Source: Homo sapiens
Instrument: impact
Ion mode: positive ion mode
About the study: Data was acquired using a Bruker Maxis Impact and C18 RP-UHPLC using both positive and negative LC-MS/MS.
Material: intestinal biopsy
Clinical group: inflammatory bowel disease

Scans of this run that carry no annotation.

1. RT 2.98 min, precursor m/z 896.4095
++ 10 to 30%: 175.1168 885.4064 885.9080 887.6584 887.9169 891.6588 891.9073 892.1522 892.4049. ++++ over 70%: 896.4092.

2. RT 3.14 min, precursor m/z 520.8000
+++ 30 to 70%: 110.0727 129.1052 155.0820 169.1519 413.2028. ++++ over 70%: 127.0869 133.0851.

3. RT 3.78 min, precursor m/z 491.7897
+++ 30 to 70%: 133.0841. ++++ over 70%: 102.0677 144.0764 469.2408.

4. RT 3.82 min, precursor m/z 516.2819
+ up to 10%: 89.0585 129.1008 133.0819 144.0764 177.1141 513.2747 513.7740 514.2714 514.7753. ++++ over 70%: 516.2810.

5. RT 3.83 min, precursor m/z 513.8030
+++ 30 to 70%: 129.1022. ++++ over 70%: 133.0836.

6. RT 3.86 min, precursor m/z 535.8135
+++ 30 to 70%: 89.0601 110.0691 129.1015 133.0804 177.1103. ++++ over 70%: 144.0748.

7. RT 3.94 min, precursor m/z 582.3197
+ up to 10%: 89.0583 129.1013 133.0841 177.1103 221.1365 579.3082 579.8113 580.3175 580.8122. ++++ over 70%: 582.3199.

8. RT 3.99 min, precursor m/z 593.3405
+ up to 10%: 89.0602 129.1004 133.0851 136.0777 468.2404. ++ 10 to 30%: 344.1676 466.2303 467.2386 591.3142. ++++ over 70%: 343.1644.

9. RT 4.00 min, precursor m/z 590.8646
+ up to 10%: 136.0737 345.1712 466.2293 467.2404 468.2457 589.2981. ++ 10 to 30%: 344.1666. ++++ over 70%: 343.1632.

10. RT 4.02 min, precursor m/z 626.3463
+ up to 10%: 129.1006 133.0835 478.9891 540.0019 559.0165 622.0240. ++ 10 to 30%: 541.0094 624.0297. +++ 30 to 70%: 626.3441. ++++ over 70%: 623.0288.

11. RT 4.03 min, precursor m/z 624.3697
+ up to 10%: 393.9683 455.9857 475.9908 477.9868 558.0129. ++ 10 to 30%: 540.0038. ++++ over 70%: 622.0268.

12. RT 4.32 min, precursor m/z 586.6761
++ 10 to 30%: 129.1020 144.0768 146.0938 558.0151 584.9836. +++ 30 to 70%: 89.0593 102.0678 124.0795 177.1093. ++++ over 70%: 133.0839.

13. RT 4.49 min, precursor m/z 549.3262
++ 10 to 30%: 80.0548 144.0772 146.0929 174.0718 221.1331. +++ 30 to 70%: 89.0586 102.0666 124.0797 177.1099. ++++ over 70%: 133.0844.

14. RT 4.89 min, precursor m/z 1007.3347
++ 10 to 30%: 124.0801 144.0749 146.0921 166.0882 188.1013 221.1354. +++ 30 to 70%: 89.0590 177.1108 1007.3224. ++++ over 70%: 133.0844.

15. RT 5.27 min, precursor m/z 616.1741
+ up to 10%: 498.1469 543.1437 555.1671 556.1666 559.1656 614.1786. ++ 10 to 30%: 558.1634. +++ 30 to 70%: 557.1607. ++++ over 70%: 616.1736.

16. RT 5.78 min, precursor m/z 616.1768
+ up to 10%: 413.9711 455.9862. ++ 10 to 30%: 393.9660 475.9882 477.9868 557.1572 558.0177 558.1647. +++ 30 to 70%: 540.0019. ++++ over 70%: 616.1713.

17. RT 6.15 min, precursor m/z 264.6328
++ 10 to 30%: 124.9997 162.9457 172.9515 198.9683. +++ 30 to 70%: 104.1051 112.9892 154.9396 180.9565. ++++ over 70%: 136.9305 184.0721.

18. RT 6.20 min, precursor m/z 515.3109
+ up to 10%: 86.0965 184.0719 314.2742 478.2581 478.3240. ++ 10 to 30%: 146.9812 460.2485. +++ 30 to 70%: 104.1054 313.2699. ++++ over 70%: 459.2451.

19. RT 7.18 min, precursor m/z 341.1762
+ up to 10%: 151.0044 153.0189 183.0333 184.0384 205.0529 211.0667 223.0560 229.0714 263.0931. ++++ over 70%: 341.1758.

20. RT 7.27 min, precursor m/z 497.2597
+ up to 10%: 184.0705 323.3449. ++ 10 to 30%: 124.9365 231.0011 313.2036 322.3480 466.2352. +++ 30 to 70%: 156.9639 465.2312. ++++ over 70%: 497.2597.

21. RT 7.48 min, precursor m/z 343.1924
+ up to 10%: 71.9513 104.9989 110.9750 151.0044 165.0183 171.0295 183.0336 211.0626 241.0718. ++++ over 70%: 343.1925.

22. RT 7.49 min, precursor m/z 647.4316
+ up to 10%: 345.1952 349.2111 362.2058. ++ 10 to 30%: 344.1965 361.2028. ++++ over 70%: 343.1931.

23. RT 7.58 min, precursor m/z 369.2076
+ up to 10%: 110.9771 229.0775 261.1206 291.1240. ++++ over 70%: 369.2076.

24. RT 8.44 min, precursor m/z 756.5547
+ up to 10%: 576.4922. ++++ over 70%: 756.5572.

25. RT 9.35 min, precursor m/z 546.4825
++ 10 to 30%: 298.3487. ++++ over 70%: 546.4846.

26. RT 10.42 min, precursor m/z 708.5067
++ 10 to 30%: 439.1977 643.5262. +++ 30 to 70%: 496.2661 552.3307 608.3901 664.4584. ++++ over 70%: 495.2620 551.3256 607.3884 663.4494.

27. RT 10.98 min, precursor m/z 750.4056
+ up to 10%: 216.9231 693.3514 713.3840. ++ 10 to 30%: 712.3812. +++ 30 to 70%: 710.3812 711.3781. ++++ over 70%: 709.3777.

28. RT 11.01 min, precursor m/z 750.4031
+ up to 10%: 713.3792. ++ 10 to 30%: 712.3782. +++ 30 to 70%: 710.3801 711.3799. ++++ over 70%: 709.3771.

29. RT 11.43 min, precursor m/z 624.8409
+ up to 10%: 158.9632 216.9205 226.9505 475.9937 477.9819 558.0095. ++ 10 to 30%: 540.0029 623.0266. ++++ over 70%: 622.0255.

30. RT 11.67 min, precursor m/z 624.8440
+ up to 10%: 90.9772 158.9627 216.9230 218.9186 477.9840 558.0155. ++ 10 to 30%: 226.9499 540.0054 623.0295. ++++ over 70%: 622.0259.

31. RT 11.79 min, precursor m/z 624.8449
+ up to 10%: 158.9620 216.9212 218.9174 226.9482 475.9898 477.9875 558.0143. ++ 10 to 30%: 540.0021 623.0296. ++++ over 70%: 622.0248.

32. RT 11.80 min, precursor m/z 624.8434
+ up to 10%: 158.9629 216.9202 393.9657 413.9722 455.9828 477.9853. ++ 10 to 30%: 226.9491 540.0012 623.0285. ++++ over 70%: 622.0255.

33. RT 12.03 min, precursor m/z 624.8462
+ up to 10%: 158.9629 216.9194 226.9488 455.9875 475.9961 477.9873 558.0131. ++ 10 to 30%: 540.0032 623.0260. ++++ over 70%: 622.0256.
